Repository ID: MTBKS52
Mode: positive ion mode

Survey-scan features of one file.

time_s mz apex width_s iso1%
726 467.357 6.1e0 6 -
726 455.400 6.1e0 5 -
726 102.126 4.7e0 3 -
727 241.887 3.3e1 9 -
727 154.965 1.3e1 4 -
727 111.985 1.2e1 5 -
727 199.985 7.1e0 3 -
728 113.016 2.4e1 31 -
728 424.355 1.9e1 3 -
728 100.013 1.8e1 22 -
728 130.004 6.1e0 3 -
728 523.372 1.2e1 6 -
728 183.989 5.1e0 6 -
728 576.409 4.1e0 4 -
729 335.278 3.6e1 6 -
729 401.286 3.6e1 5 -
729 153.991 1.2e1 4 -
729 101.073 1.1e1 7 -
729 485.408 6.1e0 4 -
729 139.024 4.1e0 5 -
729 165.985 1.7e1 13 -
729 125.966 1.3e1 3 -
729 489.342 1.0e1 5 -
729 213.886 6.6e0 2 -
729 110.967 6.1e0 5 -
730 102.130 6.2e0 5 -
730 127.973 4.1e0 4 -
731 402.304 1.1e1 4 -
731 159.970 1.0e1 5 -
731 179.993 3.0e0 4 -
731 130.967 2.1e1 11 -
731 463.300 3.0e0 3 -
732 459.336 7.1e0 4 -
732 358.268 7.1e0 4 -
732 352.321 6.1e0 6 -
733 396.333 1.7e1 3 -
733 109.963 4.1e0 2 -
733 301.884 3.0e0 4 -
733 112.954 6.2e0 6 -
733 455.286 6.1e0 5 -
734 335.273 3.5e1 3 -
734 130.972 2.4e1 4 -
734 125.964 8.1e0 3 -
734 326.802 2.0e0 5 -
734 140.996 2.8e1 6 -
734 126.971 8.1e0 4 -
735 111.976 7.2e0 6 -
735 305.275 6.1e0 4 -
736 165.986 1.6e1 5 -
736 102.131 4.5e0 5 -
736 172.977 3.0e0 5 -
736 276.890 4.1e0 3 -
737 306.892 8.1e0 4 -
737 124.963 8.1e0 5 -
737 497.347 2.0e1 5 -
737 108.018 4.1e0 4 -
738 101.511 1.0e1 9 -
738 427.825 4.1e0 4 -
738 512.434 4.1e0 5 -
738 158.000 1.5e1 7 -
739 103.954 4.1e0 8 -
739 580.291 4.1e0 2 -
739 115.964 2.3e1 5 -
739 341.361 1.0e1 3 -
739 153.989 6.1e0 5 -
739 109.020 6.0e0 3 -
740 109.518 6.1e0 7 -
741 241.883 3.6e1 4 -
741 114.018 6.1e0 5 -
741 213.890 7.1e0 5 -
741 349.298 7.1e0 7 -
741 129.954 4.1e0 3 -
742 110.976 6.1e0 6 -
742 489.356 3.0e0 5 -
742 110.021 3.4e1 2 -
742 100.012 1.3e1 5 -
742 314.909 4.1e0 6 -
743 284.916 1.5e1 7 -
743 108.022 4.1e0 4 -
744 243.885 2.1e1 4 -
744 102.128 1.0e1 3 -
744 115.967 2.8e1 6 -
744 114.014 4.1e0 3 -
745 156.988 1.1e1 4 -
745 274.856 1.0e1 6 -
745 412.215 4.1e0 4 -
745 130.965 1.7e1 6 -
745 183.956 8.3e0 4 -
745 187.975 5.1e0 4 -
746 117.963 1.3e1 7 -
746 127.971 4.1e0 6 -
746 149.988 6.1e0 6 -
746 102.505 5.1e0 7 -
746 101.971 4.1e0 3 -
746 122.964 4.1e0 6 -
747 140.995 3.5e1 4 -
747 101.073 1.4e1 13 -
747 101.012 9.1e0 11 -
747 111.881 3.0e0 3 -
748 165.988 2.5e1 16 -
